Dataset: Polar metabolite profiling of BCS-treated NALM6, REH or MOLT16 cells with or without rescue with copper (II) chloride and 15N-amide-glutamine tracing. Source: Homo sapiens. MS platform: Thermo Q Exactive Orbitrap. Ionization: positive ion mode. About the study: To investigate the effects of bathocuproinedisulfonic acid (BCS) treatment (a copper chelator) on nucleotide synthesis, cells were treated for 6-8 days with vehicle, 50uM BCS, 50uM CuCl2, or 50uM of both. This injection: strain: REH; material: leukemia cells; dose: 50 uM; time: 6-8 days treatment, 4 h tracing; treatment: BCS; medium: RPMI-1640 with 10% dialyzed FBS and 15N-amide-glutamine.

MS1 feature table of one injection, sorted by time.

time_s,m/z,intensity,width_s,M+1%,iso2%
304,182.045,1.9e5,30,-,-
304,791.962,1.4e5,22,-,-
304,164.082,9.3e4,6,-,-
305,940.004,1.4e5,16,-,-
305,459.974,1.1e5,7,-,-
305,149.060,7.1e4,17,-,-
307,173.201,1.2e5,61,-,-
307,228.232,8.3e4,42,-,-
307,870.941,7.3e4,29,-,-
308,88.076,5.0e5,6,-,-
310,86.096,7.8e5,6,-,-
310,225.087,2.5e5,29,-,-
310,461.207,9.0e4,17,-,-
310,154.061,7.1e4,12,-,-
311,193.159,1.1e5,22,-,-
311,502.245,7.2e4,27,-,-
313,243.060,4.8e5,90,-,-
313,103.039,1.1e5,48,-,-
313,536.167,1.1e5,17,-,-
313,199.144,1.0e5,19,-,-
313,150.001,7.5e4,22,-,-
313,419.111,7.4e4,14,-,-
313,212.103,7.2e4,17,-,-
314,413.959,2.6e5,29,-,-
314,446.111,9.1e4,13,-,-
314,174.089,8.7e4,10,-,-
314,414.971,8.5e4,14,-,-
315,155.082,8.6e5,26,12,-
315,258.060,7.7e4,16,-,-
317,197.092,6.5e5,101,-,-
317,396.978,2.9e5,36,-,-
317,89.071,1.3e5,27,-,-
317,384.293,9.4e4,12,-,-
318,414.978,2.5e5,43,-,-
318,809.894,2.4e5,7,-,-
318,90.219,2.3e5,75,-,-
318,308.096,1.3e5,16,-,-
318,148.058,1.1e5,19,-,-
318,237.196,1.0e5,39,-,-
318,199.072,7.0e4,17,-,-
321,414.227,2.7e5,59,-,-
321,529.078,2.1e5,51,-,-
321,313.142,9.6e4,9,-,-
321,202.493,8.6e4,33,-,-
321,831.906,7.6e4,19,-,-
323,413.967,6.1e5,64,-,-
323,103.500,3.3e5,78,-,-
323,762.586,1.2e5,13,-,-
323,254.107,8.8e4,23,-,-
323,170.118,7.9e4,17,-,-
323,341.097,7.1e4,9,-,-
324,379.971,5.6e5,74,-,-
324,188.056,3.2e5,20,-,-
324,90.547,1.6e5,45,-,-
324,175.090,1.1e5,23,-,-
324,242.175,8.2e4,26,-,-
326,810.006,4.7e5,22,-,-
326,193.090,3.5e5,43,-,-
326,211.071,2.3e5,35,-,-
326,315.174,1.4e5,32,-,-
326,302.988,9.7e4,19,-,-
328,130.159,5.7e5,19,13,-
328,129.056,4.1e5,7,-,-
328,199.145,1.1e5,35,-,-
328,130.061,8.6e4,27,-,-
328,149.060,8.5e4,27,-,-
330,247.092,2.4e5,13,-,-
330,209.092,1.2e5,38,-,-
330,720.585,8.6e4,26,-,-
330,198.149,7.1e4,16,-,-
331,810.036,3.9e5,36,-,-
331,205.126,2.1e5,32,-,-
331,285.107,2.1e5,43,-,-
331,810.075,1.4e5,40,-,-
331,90.217,1.3e5,93,-,-
331,339.343,7.9e4,7,-,-
331,91.107,7.1e4,12,-,-
333,418.008,3.4e5,61,-,-
333,415.036,2.4e5,12,-,-
333,123.100,1.2e5,123,-,-
334,164.144,1.2e5,49,-,-
334,815.971,1.1e5,36,-,-
334,90.330,1.1e5,27,-,-
334,274.091,8.3e4,20,-,-
334,103.751,7.6e4,32,-,-
336,185.056,1.3e5,32,-,-
336,128.059,1.0e5,26,-,-
336,123.081,9.4e4,27,-,-
336,205.086,8.3e4,17,-,-
336,267.097,8.2e4,20,-,-
336,205.090,7.2e4,17,-,-
337,417.996,3.6e5,36,-,-
337,414.050,2.9e5,25,-,-
337,414.058,2.5e5,40,-,-
337,414.083,1.2e5,10,-,-
337,395.993,1.1e5,49,-,-
337,397.980,8.0e4,9,-,-
337,175.090,7.1e4,19,-,-
339,129.056,7.1e5,23,-,-
339,414.042,5.9e5,38,-,-
339,216.098,4.4e5,29,-,-
339,814.971,3.2e5,38,-,-
339,380.963,2.8e5,62,-,-
339,413.782,2.8e5,35,-,-
339,350.985,2.1e5,39,-,-
339,164.056,1.4e5,45,-,-
339,413.911,1.3e5,6,-,-
340,403.004,1.7e5,10,-,-
341,332.097,2.6e5,12,-,-
341,667.009,2.0e5,17,-,-
341,380.983,9.7e4,38,-,-
343,286.103,2.2e5,45,-,-
343,344.071,1.5e5,9,-,-
343,218.092,1.2e5,33,-,-
343,358.123,1.1e5,7,-,-
343,362.972,1.1e5,22,-,-
343,320.998,1.0e5,25,-,-
343,406.015,9.3e4,25,-,-
343,128.065,8.9e4,19,-,-
343,328.110,7.6e4,29,-,-
344,353.115,8.6e5,12,24,-
344,127.050,4.0e5,13,-,-
344,217.118,1.4e5,25,-,-
344,103.956,1.3e5,35,-,-
344,176.092,1.2e5,16,-,-
344,318.081,9.3e4,7,-,-
344,403.118,8.9e4,6,-,-
344,114.045,8.4e4,17,-,-
344,144.081,8.0e4,22,-,-
344,295.210,7.5e4,43,-,-
344,369.091,7.3e4,9,-,-
346,146.981,5.1e5,56,-,-
346,697.016,5.0e5,16,32,17
346,398.975,4.3e5,12,-,-
346,454.054,4.0e5,12,-,-
346,246.060,3.0e5,12,-,-
346,286.055,2.6e5,14,-,-
346,359.108,2.3e5,20,-,-
346,112.039,2.3e5,39,-,-
346,869.938,2.0e5,36,40,-
346,163.072,1.7e5,29,-,-
346,108.045,1.5e5,19,-,-
346,345.085,1.5e5,16,-,-
346,413.081,1.5e5,23,-,-
346,316.065,1.2e5,26,-,-
346,227.103,1.0e5,14,-,-
346,178.050,9.7e4,23,-,-
346,167.034,7.4e4,49,-,-
346,140.082,7.0e4,14,-,-
346,276.090,7.0e4,10,-,-
347,304.065,2.5e5,36,-,-
347,188.092,1.9e5,13,-,-
347,217.097,1.7e5,14,-,-
347,385.086,1.4e5,22,-,-
347,315.118,1.4e5,115,-,-
347,199.984,1.3e5,12,-,-
347,398.118,1.3e5,29,-,-
347,778.967,1.2e5,25,-,-
347,243.049,1.1e5,45,-,-
347,112.051,8.6e4,20,-,-
349,528.075,8.8e5,26,-,-
349,491.983,6.4e5,142,26,19
349,142.050,4.5e5,110,-,-
349,186.096,3.9e5,55,-,-
349,526.023,3.8e5,16,-,-
349,535.093,3.5e5,19,-,-
349,158.118,3.4e5,41,-,-
349,269.076,3.1e5,26,-,-
349,679.005,2.3e5,38,-,-
349,335.105,1.6e5,23,-,-
349,261.060,1.6e5,19,-,-
349,444.124,1.4e5,12,-,-
349,362.079,1.3e5,45,-,-
349,139.125,1.2e5,19,-,-
349,272.076,1.1e5,23,-,-
349,214.180,1.1e5,132,-,-
349,536.166,7.5e4,13,-,-
349,940.002,7.4e4,12,-,-
349,95.060,6.9e4,36,-,-
350,351.009,8.2e5,52,-,-
350,132.107,2.9e5,23,-,-
350,296.096,2.8e5,48,-,-
350,830.904,2.3e5,81,-,-
350,560.044,2.2e5,17,-,-
350,286.091,2.1e5,22,-,-
350,207.077,1.7e5,22,-,-
350,140.017,1.2e5,46,-,-
350,368.008,1.1e5,9,-,-
350,398.010,1.1e5,109,-,-
350,353.005,9.8e4,26,-,-
350,629.993,8.0e4,10,-,-
352,348.993,1.8e5,20,-,-
352,732.550,1.3e5,42,-,-
352,812.611,1.2e5,45,-,-
352,154.098,1.2e5,28,-,-
352,502.244,1.2e5,64,-,-
352,179.082,8.4e4,25,-,-
352,185.088,8.4e4,20,-,-
352,132.142,7.5e4,19,-,-
353,138.116,7.9e5,23,-,-
353,235.092,4.1e5,22,-,-
353,153.042,1.6e5,33,-,-
353,174.057,1.2e5,26,-,-
353,180.146,8.9e4,39,-,-
353,527.027,8.5e4,14,-,-
353,157.050,8.1e4,13,-,-
353,381.990,7.9e4,36,-,-
355,103.050,2.6e5,22,-,-
355,133.099,2.4e5,23,-,-
355,352.017,1.8e5,46,-,-
355,168.090,1.7e5,20,-,-
355,91.107,1.5e5,22,-,-
355,309.226,1.4e5,175,-,-
355,567.062,1.1e5,14,-,-
355,168.085,9.7e4,68,-,-
355,155.034,7.7e4,41,-,-
355,320.023,7.3e4,14,-,-
355,160.133,7.3e4,13,-,-
356,162.076,8.1e5,22,-,-
356,382.999,1.9e5,35,-,-
356,173.129,1.7e5,25,-,-
356,346.977,1.6e5,28,-,-
356,252.118,1.5e5,20,-,-
356,735.570,1.3e5,38,-,-
356,720.586,1.1e5,41,-,-
356,680.008,9.0e4,19,-,-
356,410.165,8.5e4,10,-,-
357,338.034,2.3e5,35,-,-
357,140.071,9.8e4,16,-,-
357,150.001,9.0e4,30,-,-
357,169.015,8.7e4,80,-,-
357,254.011,7.8e4,45,-,-
359,175.072,7.6e5,19,-,-
359,787.599,2.1e5,48,-,-
359,366.186,1.6e5,16,-,-
359,327.007,1.3e5,137,-,-
359,350.001,1.3e5,39,-,-
359,304.149,1.1e5,19,-,-
359,421.959,8.8e4,25,-,-
359,203.099,8.7e4,20,-,-
359,136.039,8.5e4,64,-,-
359,746.568,7.8e4,12,-,-
359,267.083,7.3e4,26,-,-
360,253.081,5.0e5,20,19,-
360,86.060,3.1e5,54,-,-
360,680.474,2.1e5,68,-,-
360,414.028,1.9e5,12,-,-
360,245.113,9.0e4,22,-,-
360,537.193,8.8e4,48,-,-
362,201.051,2.5e5,25,-,-
362,459.070,2.4e5,41,-,-
362,300.063,1.8e5,49,-,-
362,722.506,1.1e5,29,-,-
362,313.142,1.1e5,97,-,-
362,208.170,9.5e4,7,-,-
362,303.081,9.4e4,13,-,-
362,264.107,7.8e4,25,-,-
362,185.045,7.1e4,17,-,-
363,761.582,4.1e5,57,-,-
363,746.603,3.4e5,70,-,-
363,130.061,2.5e5,52,-,-
363,335.014,2.4e5,68,-,-
363,289.072,1.3e5,36,-,-
363,181.097,1.1e5,16,-,-
363,365.090,1.1e5,79,-,-
363,758.562,9.9e4,22,-,-
363,358.367,8.9e4,71,-,-
365,173.056,3.6e5,38,-,-
365,202.181,9.3e4,17,-,-
365,272.076,7.1e4,12,-,-
366,275.123,1.7e5,75,-,-
366,164.092,1.4e5,23,-,-
366,198.077,1.1e5,48,-,-
366,317.133,9.3e4,25,-,-
366,461.207,8.7e4,12,-,-
368,275.069,2.6e5,17,-,-
368,299.122,1.5e5,30,-,-
368,245.193,1.1e5,86,-,-
368,143.034,1.0e5,45,-,-
368,441.058,1.0e5,28,-,-
369,814.628,1.5e5,60,-,-
369,762.587,1.3e5,67,-,-
369,396.197,9.6e4,7,-,-
369,231.109,7.9e4,33,-,-
370,216.086,7.0e5,29,-,-
370,132.081,1.0e5,17,-,-
370,518.035,1.0e5,10,-,-
370,173.045,9.0e4,22,-,-
370,228.098,8.2e4,26,-,-
370,319.080,7.9e4,33,-,-
370,477.950,7.9e4,17,-,-
372,146.060,2.3e5,25,-,-
372,176.092,1.7e5,35,-,-
372,125.023,1.0e5,26,-,-
372,295.210,8.3e4,35,-,-
372,813.680,7.8e4,28,-,-
372,154.061,7.8e4,13,-,-
372,403.117,7.2e4,13,-,-
373,91.058,1.0e5,29,-,-
373,264.064,1.0e5,13,-,-
373,209.154,9.8e4,74,-,-
373,104.059,9.7e4,32,-,-
375,113.023,7.2e5,29,-,-
375,183.077,2.6e5,73,-,-
375,144.081,1.8e5,28,-,-
375,155.075,1.5e5,23,-,-
375,691.991,1.4e5,48,-,-
375,158.077,1.3e5,16,-,-
375,134.118,1.2e5,29,-,-
375,228.232,7.9e4,15,-,-
376,104.053,8.7e5,20,-,-
376,83.060,5.9e5,217,-,-
376,276.070,4.0e5,93,-,-
376,410.072,3.9e5,6,-,-
376,140.045,3.7e5,22,-,-
376,137.045,3.6e5,25,-,-
376,74.060,2.5e5,47,-,-
376,156.066,2.5e5,45,-,-
376,159.092,1.5e5,23,-,-
376,292.113,1.5e5,30,-,-
376,156.078,1.4e5,20,-,-
376,150.052,1.1e5,19,-,-
376,151.058,1.1e5,16,-,-
376,89.071,1.1e5,73,-,-
376,150.054,1.0e5,12,-,-
376,202.181,1.0e5,53,-,-
376,498.027,9.9e4,28,-,-
376,240.050,9.6e4,26,-,-
376,300.200,7.5e4,44,-,-
378,131.082,6.8e5,58,-,-
378,450.933,3.6e5,31,19,-
378,118.065,1.6e5,41,-,-
378,157.079,8.9e4,16,-,-
378,246.097,7.6e4,10,-,-
379,152.054,7.0e5,23,-,-
379,556.031,3.6e5,29,27,-
379,210.061,2.7e5,38,-,-
379,486.027,1.4e5,35,-,-
379,107.066,1.4e5,22,-,-
379,681.478,1.3e5,64,-,-
379,276.195,1.3e5,105,-,-
379,202.083,1.1e5,20,-,-
379,150.065,1.1e5,20,-,-
379,128.107,1.0e5,105,-,-
379,264.107,1.0e5,53,-,-
379,290.268,9.3e4,83,-,-
379,205.087,8.0e4,22,-,-
379,121.063,7.8e4,28,-,-
379,203.063,7.2e4,13,-,-
381,138.076,4.8e5,42,-,-
381,72.044,4.5e5,48,-,-
381,548.011,4.0e5,25,30,-
381,130.159,2.2e5,35,-,-
381,156.067,2.1e5,12,-,-
381,200.184,1.4e5,210,-,-
381,329.004,1.3e5,99,-,-
381,283.091,9.9e4,22,-,-
381,664.455,9.8e4,35,-,-
381,175.090,9.5e4,71,-,-
382,319.064,9.0e5,44,15,-
382,385.069,3.4e5,87,-,-
382,157.072,2.0e5,23,-,-
382,156.079,1.4e5,20,-,-
382,408.112,9.2e4,13,-,-
382,138.092,7.3e4,15,-,-
384,283.078,1.1e5,86,-,-
384,912.007,1.1e5,39,-,-
384,347.107,9.3e4,22,-,-
384,198.149,8.1e4,71,-,-
385,143.082,7.5e5,63,-,-
385,331.112,2.3e5,93,-,-
385,197.069,1.8e5,54,-,-
385,199.072,1.7e5,52,-,-
385,131.034,1.4e5,42,-,-
385,120.070,1.3e5,38,-,-
385,185.165,1.3e5,31,-,-
385,218.175,1.1e5,19,-,-
385,302.066,1.0e5,31,-,-
385,466.907,9.7e4,22,-,-
385,246.060,8.8e4,20,-,-
385,273.107,8.8e4,51,-,-
386,213.160,1.6e5,179,-,-
386,338.088,1.4e5,33,-,-
386,178.050,1.3e5,44,-,-
386,319.093,1.1e5,55,-,-
386,211.169,8.8e4,23,-,-
386,285.107,8.0e4,7,-,-
388,119.082,6.3e5,47,-,-
388,102.058,1.5e5,17,-,-
389,189.087,4.3e5,29,-,-
389,196.072,2.5e5,70,-,-
389,102.051,1.3e5,39,-,-
389,194.045,1.2e5,45,-,-
389,228.232,1.1e5,41,-,-
389,188.129,8.9e4,38,-,-
389,237.196,8.2e4,12,-,-
389,182.068,7.1e4,16,-,-
391,230.102,8.9e4,17,-,-
391,445.382,8.6e4,20,-,-
392,123.055,4.2e5,23,-,-
